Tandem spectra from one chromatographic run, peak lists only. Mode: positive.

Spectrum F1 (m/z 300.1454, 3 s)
mz         Relative
106.0639   100.0
135.0738   9.1
146.1812   5.9
175.0622   7.2
186.0844   5.4
208.0526   10.6
234.0779   9.9
236.0864   4.4
252.0944   4.0
253.1436   6.3
282.1442   6.2
300.1452   72.7

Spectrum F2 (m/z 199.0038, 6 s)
mz         Relative
62.9314    25.0
91.0551    15.9
122.0528   6.5
130.9667   100.0

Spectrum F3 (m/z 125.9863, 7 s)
mz         Relative
40.9691    100.0
40.9942    18.1
62.9674    9.0
98.0615    45.4
115.0117   9.6

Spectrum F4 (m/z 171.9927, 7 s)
mz         Relative
55.0557    5.4
62.9287    39.5
62.9674    4.7
130.9652   100.0
146.0671   13.5
159.0043   3.2

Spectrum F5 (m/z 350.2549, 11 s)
mz         Relative
87.0597    30.0
109.0871   6.9
115.0967   100.0
115.1466   14.1
117.0725   21.4
117.1297   8.3
122.9916   6.3
151.0854   13.6
151.1057   7.8
158.9754   6.3
171.1199   19.4
171.1574   9.2
205.0773   8.0
222.8562   6.9
241.8044   5.7
248.1967   8.0
248.8804   6.9
261.7888   6.9
262.2258   6.3
274.2954   6.3
335.6675   9.9
346.7518   24.8

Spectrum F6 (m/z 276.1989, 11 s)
mz         Relative
77.0961    5.9
87.0621    82.5
89.0416    22.7
89.1011    8.3
91.0552    13.6
115.0933   100.0
115.1282   23.6
117.0735   46.2
117.1083   12.3
139.9610   7.3
164.0708   8.6
173.0337   6.6
200.1156   13.9
213.0622   7.9

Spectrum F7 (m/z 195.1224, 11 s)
mz         Relative
45.0330    100.0
70.0250    32.9
77.0365    48.0
77.0560    14.4
95.0665    43.1
95.1036    14.2
107.0627   7.7
108.0537   16.4
116.9644   39.3
136.0433   23.4
143.9577   7.8
157.0835   6.3

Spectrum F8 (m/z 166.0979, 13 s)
mz         Relative
40.9684    44.5
46.9195    10.0
52.0271    62.9
72.9420    33.0
74.9774    9.3
83.0619    89.1
83.0981    14.0
96.0651    82.1
102.1133   18.1
120.0252   18.3
124.0881   100.0
124.1282   15.7
124.1519   11.6

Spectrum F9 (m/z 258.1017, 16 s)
mz         Relative
78.0325    11.2
93.0570    32.0
93.0863    8.7
106.0637   100.0
106.1140   7.3
126.9844   5.5
148.0106   4.5
168.0417   3.7
173.0789   3.5
174.0854   3.1
186.0698   6.6
201.9397   3.1
240.0879   30.7
247.9250   3.1

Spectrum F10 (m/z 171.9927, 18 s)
mz         Relative
62.9290    29.9
62.9504    7.5
130.9662   100.0
131.0477   3.2
131.1015   4.3
154.9886   5.8

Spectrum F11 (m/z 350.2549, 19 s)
mz         Relative
56.0531    24.1
59.0307    17.5
87.0631    18.5
89.0410    14.4
115.0943   100.0
115.1365   17.9
116.0898   6.8
143.0844   46.2
171.1345   7.9
180.7867   5.0
207.9423   6.3
212.1964   4.8
220.2283   16.8
280.7158   4.9
284.1020   5.5
292.0595   7.4
298.1271   7.9
299.0103   5.8
300.3527   6.3
304.1674   5.2
319.9958   6.3
320.3864   5.8

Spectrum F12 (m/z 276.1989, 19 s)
mz         Relative
59.0281    33.1
87.0655    51.6
106.0195   9.7
115.0911   100.0
115.1287   6.7
117.0690   9.2
151.0165   6.7
161.9153   5.0
177.9720   6.1
187.9078   6.0
232.9966   17.1

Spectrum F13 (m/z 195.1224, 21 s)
mz         Relative
41.0443    25.1
45.0345    100.0
59.0653    30.6
69.0243    9.7
72.9521    7.7
103.8714   9.1
107.0454   38.0
110.0370   7.7
122.0690   54.4
136.0938   13.2
138.1174   8.3
157.8185   7.4
179.1461   56.6

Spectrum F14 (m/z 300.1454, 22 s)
mz         Relative
91.0401    3.3
93.0567    12.6
93.0792    7.0
106.0638   81.5
106.1018   10.5
107.9798   5.0
152.8261   4.1
176.1489   15.6
178.0812   4.6
189.8495   3.1
194.1644   5.2
200.1964   4.3
208.0599   13.6
208.1259   3.6
219.8362   3.0
236.0736   5.4
257.0867   11.8
260.1784   3.2
262.1045   6.0
264.1263   4.2
265.1823   3.0
300.1465   100.0

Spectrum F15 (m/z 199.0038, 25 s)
mz         Relative
62.9283    50.4
106.0668   12.4
107.0679   8.4
130.9660   100.0
131.0359   3.6

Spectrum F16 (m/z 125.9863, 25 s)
mz         Relative
43.0159    35.2
43.0273    51.3
56.9602    29.0
82.0674    52.9
84.8834    8.1
84.9597    100.0
85.0445    33.0
96.0911    15.2

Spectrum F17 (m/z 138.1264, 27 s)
mz         Relative
41.0369    100.0
41.0548    17.8
43.0317    25.5
49.9379    11.7
55.0532    48.7
65.0383    39.7
79.0470    13.7
81.0755    16.0
81.1054    15.2
89.0886    10.9
96.0744    18.9
97.9117    12.8
105.0772   32.0
120.0784   39.7
121.1071   37.8
133.1611   13.9

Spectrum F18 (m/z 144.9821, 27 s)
mz         Relative
43.9813    12.1
62.9291    100.0
62.9626    10.7
69.0317    11.2
69.0493    10.6
86.0573    26.2
103.0705   10.1
136.9217   15.7

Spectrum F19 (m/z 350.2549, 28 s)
mz         Relative
56.0449    12.2
84.0838    18.4
84.1104    10.8
87.0644    46.2
87.1139    6.6
89.0404    16.5
114.8717   6.5
115.0930   100.0
115.1441   5.6
117.0252   8.6
117.0680   21.8
130.0455   21.7
130.0779   17.0
143.0783   16.7
147.1314   5.3
171.1165   53.5
171.1878   7.6
171.8644   5.4
208.0251   7.4
235.1597   34.9
308.0977   5.8
310.7040   7.1

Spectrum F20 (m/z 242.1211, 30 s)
mz         Relative
56.9593    3.2
93.0567    4.8
94.0102    7.5
96.0479    29.8
106.0644   100.0
168.0550   4.9
198.0161   5.9
199.9527   4.1
210.1178   7.4
213.1233   7.2

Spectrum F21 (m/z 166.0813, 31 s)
mz         Relative
74.0202    3.1
77.0332    12.4
79.0494    11.0
91.0524    6.6
93.0642    20.3
103.0490   60.7
120.0752   100.0

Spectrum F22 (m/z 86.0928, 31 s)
mz         Relative
41.0363    49.6
43.0503    12.1
44.0439    100.0
56.0466    49.3
69.0258    7.9
69.0478    9.6
73.0611    6.3

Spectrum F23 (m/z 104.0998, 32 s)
mz         Relative
43.0382    6.3
44.0441    9.6
44.9408    3.8
45.0293    25.0
45.0521    9.1
58.0583    51.7
60.0741    100.0

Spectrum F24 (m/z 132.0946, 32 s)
mz         Relative
41.0351    8.2
43.0476    63.7
44.0439    100.0
45.0243    8.5
69.0646    13.7
86.0856    15.9

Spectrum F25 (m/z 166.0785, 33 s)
mz         Relative
77.0298    18.4
77.0487    3.9
79.0488    9.3
91.0483    12.4
93.0639    12.7
103.0468   100.0
103.1387   3.5
118.0562   3.2
120.0718   90.1

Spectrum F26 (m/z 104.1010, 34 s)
mz         Relative
43.0370    17.8
44.0465    84.0
45.0298    22.8
45.0494    16.9
58.0632    83.1
59.0708    10.1
59.0854    5.3
60.0764    100.0
96.1194    6.0

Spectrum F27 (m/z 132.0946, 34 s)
mz         Relative
41.0345    25.0
41.9623    4.4
43.0291    14.5
43.0494    48.7
44.0438    100.0
56.0440    29.0
56.0688    4.5
69.0661    14.6
72.0504    17.8
72.0799    7.0
86.0928    25.7

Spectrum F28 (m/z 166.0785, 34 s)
mz         Relative
42.0272    5.1
77.0327    15.5
79.0463    17.5
79.0689    4.2
93.0647    7.4
103.0470   57.3
120.0733   100.0

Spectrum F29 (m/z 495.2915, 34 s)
mz         Relative
70.0585    2.6
84.0720    3.5
98.0910    4.6
100.0710   2.0
110.0906   6.4
112.1064   5.8
129.1339   3.0
157.0913   2.9
159.9000   3.1
169.1232   5.5
213.0798   2.1
225.0819   4.0
229.1917   4.1
253.0760   2.8
271.0878   3.5
350.1650   2.6
369.2071   2.6
421.2046   4.7
452.2560   12.1
466.2692   29.8
478.2667   13.9
495.2912   100.0

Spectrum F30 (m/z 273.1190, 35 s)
mz         Relative
84.0759    100.0
89.0298    7.5
116.0515   5.1
144.0363   5.8
162.0511   36.0
190.0442   3.2
225.1030   4.4
228.1404   4.7
255.1056   11.3

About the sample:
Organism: Mus musculus
Method: Q-TOF positive mode, MS/MS, CSH column
Title: Metabolomics Workbench ST000321 - GNPS - Effects of LGG on current drinkers gut metabolism
